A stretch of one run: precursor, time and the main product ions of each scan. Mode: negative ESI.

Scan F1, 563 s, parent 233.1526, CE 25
<pre>
97.064 | 20
100.924 | 9
110.932 | 3
115.919 | 4
116.919 | 9
117.927 | 6
132.048 | 2
144.950 | 3
145.922 | 4
159.064 | 37
164.926 | 9
175.941 | 4
176.940 | 8
186.946 | 4
187.935 | 3
188.941 | 17
233.153 | 100
</pre>

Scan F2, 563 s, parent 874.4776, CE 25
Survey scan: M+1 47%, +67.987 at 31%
<pre>
82.055 | 3
112.984 | 8
255.231 | 34
259.240 | 6
303.231 | 100
434.266 | 2
452.275 | 11
542.172 | 3
738.503 | 77
806.489 | 10
828.482 | 3
</pre>

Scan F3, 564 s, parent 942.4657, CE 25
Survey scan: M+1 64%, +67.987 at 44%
<pre>
110.933 | 3
112.984 | 37
158.977 | 6
176.167 | 3
242.818 | 3
255.231 | 34
259.242 | 4
303.231 | 100
401.302 | 4
452.276 | 9
479.433 | 3
542.166 | 6
738.503 | 88
806.493 | 15
857.750 | 3
</pre>

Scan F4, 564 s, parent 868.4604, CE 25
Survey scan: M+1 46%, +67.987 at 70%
<pre>
110.934 | 7
126.904 | 5
138.169 | 5
144.894 | 5
229.284 | 5
255.232 | 7
279.989 | 6
297.998 | 20
303.231 | 25
385.192 | 9
433.186 | 20
536.228 | 35
584.227 | 18
708.480 | 6
738.486 | 6
743.701 | 6
868.461 | 100
</pre>

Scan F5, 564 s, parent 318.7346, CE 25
<pre>
75.376 | 1
79.682 | 1
87.650 | 1
98.262 | 1
99.458 | 1
120.491 | 1
126.211 | 1
126.400 | 1
167.434 | 1
181.074 | 1
182.316 | 1
318.735 | 100
</pre>

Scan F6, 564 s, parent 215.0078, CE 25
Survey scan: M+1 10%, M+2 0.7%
<pre>
214.958 | 1
215.008 | 100
215.056 | 1
</pre>

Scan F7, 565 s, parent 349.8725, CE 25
<pre>
77.022 | 2
78.933 | 2
116.913 | 2
126.903 | 9
168.032 | 2
213.944 | 2
238.127 | 2
252.875 | 2
265.144 | 3
322.318 | 2
349.872 | 100
</pre>

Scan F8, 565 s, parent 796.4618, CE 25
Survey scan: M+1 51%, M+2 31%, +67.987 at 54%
<pre>
80.916 | 7
119.918 | 8
190.236 | 6
255.231 | 31
273.767 | 7
283.696 | 7
298.737 | 7
303.231 | 100
320.236 | 7
347.200 | 7
357.936 | 7
378.107 | 8
437.726 | 9
452.276 | 7
477.662 | 8
510.008 | 7
738.501 | 43
796.465 | 46
</pre>

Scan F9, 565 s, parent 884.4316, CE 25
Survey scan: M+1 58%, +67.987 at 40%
<pre>
96.958 | 100
98.954 | 13
99.103 | 13
126.903 | 17
194.041 | 11
285.977 | 16
303.232 | 18
397.658 | 16
508.207 | 32
552.202 | 62
600.192 | 22
686.651 | 12
792.414 | 36
884.440 | 30
</pre>

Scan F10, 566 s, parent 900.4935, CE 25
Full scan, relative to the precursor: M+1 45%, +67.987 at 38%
<pre>
84.946 | 3
112.984 | 8
140.010 | 3
152.994 | 3
196.035 | 3
241.010 | 2
255.231 | 2
259.241 | 5
281.247 | 28
283.262 | 3
297.277 | 2
303.231 | 100
329.246 | 8
419.254 | 3
478.290 | 8
546.274 | 3
764.519 | 71
832.506 | 19
854.461 | 4
</pre>

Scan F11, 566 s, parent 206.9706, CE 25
<pre>
118.991 | 16
121.028 | 4
161.044 | 3
162.981 | 100
164.894 | 4
206.971 | 47
</pre>

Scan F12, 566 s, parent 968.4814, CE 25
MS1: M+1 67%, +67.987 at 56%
<pre>
81.100 | 4
112.984 | 32
153.864 | 5
205.193 | 5
259.241 | 5
281.247 | 38
303.231 | 100
329.245 | 8
478.292 | 11
486.853 | 4
546.276 | 6
568.184 | 4
764.519 | 78
832.505 | 24
900.482 | 5
</pre>

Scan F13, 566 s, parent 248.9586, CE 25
<pre>
112.984 | 100
136.908 | 2
180.910 | 19
180.972 | 2
</pre>

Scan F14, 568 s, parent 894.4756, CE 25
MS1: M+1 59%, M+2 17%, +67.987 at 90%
<pre>
112.984 | 13
126.904 | 9
223.961 | 7
277.189 | 6
279.987 | 7
281.248 | 10
297.999 | 21
303.231 | 24
433.188 | 21
562.242 | 36
584.227 | 20
894.476 | 100
</pre>

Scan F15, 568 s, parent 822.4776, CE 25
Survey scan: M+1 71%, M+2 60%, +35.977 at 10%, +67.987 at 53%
<pre>
259.240 | 11
281.247 | 29
303.231 | 100
478.290 | 10
764.514 | 33
798.894 | 5
822.482 | 45
</pre>

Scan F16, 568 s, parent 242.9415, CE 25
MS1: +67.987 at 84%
<pre>
110.023 | 4
146.959 | 30
174.954 | 100
200.054 | 3
225.150 | 3
</pre>

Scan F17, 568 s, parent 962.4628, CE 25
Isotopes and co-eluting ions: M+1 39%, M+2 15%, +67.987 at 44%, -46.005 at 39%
<pre>
86.076 | 7
92.118 | 5
110.915 | 6
112.984 | 8
127.890 | 6
146.959 | 7
174.954 | 35
230.734 | 8
281.248 | 9
298.000 | 10
303.230 | 11
339.198 | 6
347.030 | 7
411.201 | 8
433.185 | 9
449.707 | 7
562.244 | 24
577.226 | 6
584.226 | 14
727.809 | 7
794.854 | 6
894.474 | 100
</pre>

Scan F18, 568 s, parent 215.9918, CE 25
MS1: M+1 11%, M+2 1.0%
<pre>
144.007 | 2
215.992 | 100
</pre>

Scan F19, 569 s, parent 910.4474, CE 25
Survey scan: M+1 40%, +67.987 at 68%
<pre>
82.870 | 14
102.955 | 30
108.946 | 12
111.140 | 14
126.903 | 31
130.087 | 16
134.925 | 14
285.978 | 31
332.344 | 15
534.226 | 48
550.220 | 21
578.217 | 100
600.198 | 35
617.023 | 14
818.432 | 76
910.442 | 21
</pre>

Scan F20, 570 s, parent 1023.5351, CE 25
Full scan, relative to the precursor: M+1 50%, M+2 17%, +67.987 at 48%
<pre>
90.918 | 2
102.955 | 3
152.994 | 5
222.999 | 4
241.010 | 14
283.262 | 12
305.247 | 19
419.252 | 12
578.202 | 3
581.309 | 10
603.287 | 3
887.561 | 100
</pre>

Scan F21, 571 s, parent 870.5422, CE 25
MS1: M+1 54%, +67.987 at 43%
<pre>
110.097 | 7
112.984 | 100
191.788 | 6
777.999 | 7
</pre>

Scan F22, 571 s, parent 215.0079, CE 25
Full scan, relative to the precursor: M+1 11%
<pre>
214.959 | 1
215.008 | 100
215.056 | 1
</pre>

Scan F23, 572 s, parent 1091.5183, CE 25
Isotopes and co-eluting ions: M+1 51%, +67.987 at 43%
<pre>
144.889 | 9
192.007 | 8
219.041 | 10
241.008 | 11
272.277 | 8
281.325 | 10
330.978 | 16
338.238 | 10
398.966 | 18
421.397 | 11
428.150 | 10
472.942 | 9
887.559 | 100
956.533 | 9
</pre>

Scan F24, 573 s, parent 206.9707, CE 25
<pre>
118.991 | 15
121.028 | 3
161.044 | 3
162.981 | 100
164.893 | 3
206.971 | 46
</pre>

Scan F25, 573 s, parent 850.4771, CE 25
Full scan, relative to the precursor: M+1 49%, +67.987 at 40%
<pre>
112.984 | 6
255.231 | 31
279.231 | 100
452.276 | 6
714.505 | 71
714.650 | 3
782.492 | 9
</pre>

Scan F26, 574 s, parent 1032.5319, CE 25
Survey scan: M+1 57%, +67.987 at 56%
<pre>
112.984 | 100
136.908 | 5
158.978 | 5
180.972 | 11
248.960 | 5
376.770 | 4
477.857 | 4
497.435 | 4
589.287 | 5
</pre>

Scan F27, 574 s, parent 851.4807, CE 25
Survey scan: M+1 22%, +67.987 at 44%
<pre>
110.935 | 3
112.984 | 8
140.011 | 4
144.887 | 4
232.282 | 3
255.231 | 40
256.236 | 15
279.231 | 100
280.234 | 53
452.272 | 5
714.500 | 18
715.508 | 88
783.494 | 11
</pre>

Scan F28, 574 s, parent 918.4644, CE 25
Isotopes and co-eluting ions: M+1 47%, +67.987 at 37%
<pre>
112.984 | 43
128.070 | 3
255.231 | 30
279.231 | 100
452.274 | 8
714.504 | 86
782.500 | 18
</pre>

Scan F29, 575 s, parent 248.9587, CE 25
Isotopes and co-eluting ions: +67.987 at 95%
<pre>
112.984 | 100
117.971 | 2
136.908 | 3
180.910 | 17
196.859 | 2
229.745 | 2
</pre>

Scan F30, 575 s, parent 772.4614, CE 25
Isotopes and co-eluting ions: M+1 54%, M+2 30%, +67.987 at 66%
<pre>
255.230 | 37
267.064 | 4
279.231 | 100
283.240 | 4
327.231 | 11
337.186 | 6
452.273 | 5
714.506 | 42
772.458 | 49
</pre>

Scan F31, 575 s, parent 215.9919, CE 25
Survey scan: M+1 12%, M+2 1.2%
<pre>
144.007 | 2
215.992 | 100
</pre>

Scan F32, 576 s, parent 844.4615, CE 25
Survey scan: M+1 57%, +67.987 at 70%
<pre>
96.959 | 9
101.951 | 5
110.927 | 4
134.825 | 5
255.230 | 7
269.247 | 6
279.230 | 31
279.989 | 9
283.240 | 5
297.998 | 19
305.246 | 15
327.232 | 13
385.186 | 6
409.190 | 18
536.227 | 34
560.228 | 17
776.513 | 14
809.506 | 6
844.461 | 100
</pre>

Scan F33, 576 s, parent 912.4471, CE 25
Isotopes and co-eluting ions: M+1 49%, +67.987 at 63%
<pre>
102.955 | 11
126.903 | 24
146.958 | 10
148.049 | 8
174.954 | 46
230.743 | 11
279.230 | 19
297.998 | 12
409.185 | 10
480.076 | 10
536.226 | 19
541.070 | 8
560.224 | 18
595.470 | 12
776.525 | 13
834.336 | 11
844.464 | 100
</pre>

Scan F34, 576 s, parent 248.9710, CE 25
<pre>
112.984 | 71
136.909 | 2
180.910 | 14
248.971 | 100
</pre>

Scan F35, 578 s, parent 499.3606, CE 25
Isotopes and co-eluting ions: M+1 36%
<pre>
93.869 | 6
97.064 | 7
114.108 | 7
125.095 | 100
187.095 | 43
243.121 | 42
255.231 | 99
261.132 | 54
271.724 | 8
289.353 | 8
294.886 | 10
389.162 | 8
496.771 | 7
499.363 | 52
</pre>

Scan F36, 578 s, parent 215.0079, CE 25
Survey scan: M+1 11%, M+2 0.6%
<pre>
214.958 | 1
215.008 | 100
215.126 | 1
</pre>

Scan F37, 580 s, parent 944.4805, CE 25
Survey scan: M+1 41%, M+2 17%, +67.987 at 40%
<pre>
112.984 | 27
162.063 | 4
180.972 | 5
279.231 | 100
281.246 | 32
316.874 | 4
405.864 | 4
478.289 | 6
480.408 | 4
568.189 | 6
740.519 | 75
808.504 | 14
</pre>

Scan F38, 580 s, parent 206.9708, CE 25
<pre>
118.991 | 16
121.028 | 5
139.000 | 2
161.044 | 3
162.981 | 100
164.894 | 4
206.971 | 45
</pre>

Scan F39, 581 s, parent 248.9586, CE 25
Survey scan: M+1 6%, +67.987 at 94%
<pre>
112.984 | 100
136.908 | 2
180.910 | 18
</pre>

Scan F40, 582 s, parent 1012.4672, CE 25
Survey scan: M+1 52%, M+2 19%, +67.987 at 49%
<pre>
78.111 | 13
112.984 | 94
122.985 | 12
136.063 | 15
279.231 | 87
281.247 | 39
292.061 | 14
667.058 | 15
740.523 | 100
808.503 | 38
824.773 | 14
</pre>

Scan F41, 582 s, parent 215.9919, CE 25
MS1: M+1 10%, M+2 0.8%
<pre>
144.007 | 2
215.992 | 100
</pre>

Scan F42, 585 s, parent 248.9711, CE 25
<pre>
112.984 | 100
136.908 | 3
180.911 | 21
227.158 | 3
248.971 | 99
</pre>

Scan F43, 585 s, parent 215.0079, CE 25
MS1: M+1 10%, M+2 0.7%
<pre>
214.959 | 1
215.008 | 100
215.056 | 1
</pre>

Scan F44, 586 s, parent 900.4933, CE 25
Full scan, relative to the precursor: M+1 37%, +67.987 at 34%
<pre>
112.983 | 15
118.949 | 9
218.805 | 8
270.698 | 9
283.262 | 52
301.215 | 94
303.229 | 16
312.888 | 9
399.345 | 9
419.256 | 10
480.527 | 10
764.519 | 100
832.505 | 37
</pre>

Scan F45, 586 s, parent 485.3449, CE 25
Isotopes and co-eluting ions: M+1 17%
<pre>
83.048 | 17
101.987 | 13
111.080 | 49
173.079 | 20
178.890 | 15
181.834 | 13
228.183 | 13
229.105 | 42
238.103 | 14
247.117 | 59
255.231 | 100
485.345 | 39
</pre>

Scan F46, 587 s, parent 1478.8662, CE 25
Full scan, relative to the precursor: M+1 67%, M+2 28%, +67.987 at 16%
<pre>
110.935 | 41
164.168 | 37
306.081 | 100
935.299 | 40
</pre>

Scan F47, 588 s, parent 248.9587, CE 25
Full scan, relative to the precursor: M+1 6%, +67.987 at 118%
<pre>
112.984 | 100
136.908 | 3
180.910 | 18
228.241 | 2
</pre>

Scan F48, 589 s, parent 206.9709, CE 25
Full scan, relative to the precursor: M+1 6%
<pre>
118.991 | 14
121.028 | 5
161.044 | 4
162.981 | 100
164.894 | 3
206.971 | 43
</pre>

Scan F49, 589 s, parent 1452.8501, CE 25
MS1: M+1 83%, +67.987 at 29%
<pre>
108.977 | 53
109.062 | 58
164.022 | 55
306.081 | 100
393.333 | 58
513.870 | 59
559.979 | 74
746.310 | 65
780.569 | 67
822.829 | 63
1364.415 | 64
</pre>

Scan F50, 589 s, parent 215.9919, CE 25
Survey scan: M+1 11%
<pre>
144.007 | 2
215.992 | 100
</pre>

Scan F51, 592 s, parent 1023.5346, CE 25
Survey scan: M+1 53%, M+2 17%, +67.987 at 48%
<pre>
138.039 | 5
168.042 | 5
241.009 | 15
283.263 | 13
305.247 | 21
368.280 | 5
419.253 | 12
492.202 | 5
581.304 | 10
887.560 | 100
</pre>

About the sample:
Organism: Mus musculus
MS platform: Thermo Q Exactive Plus Orbitrap
Genotype: wild type
Method: negative mode, reversed phase C18
Time: 16 weeks
Material: liver
Treatment: normal diet
Sample: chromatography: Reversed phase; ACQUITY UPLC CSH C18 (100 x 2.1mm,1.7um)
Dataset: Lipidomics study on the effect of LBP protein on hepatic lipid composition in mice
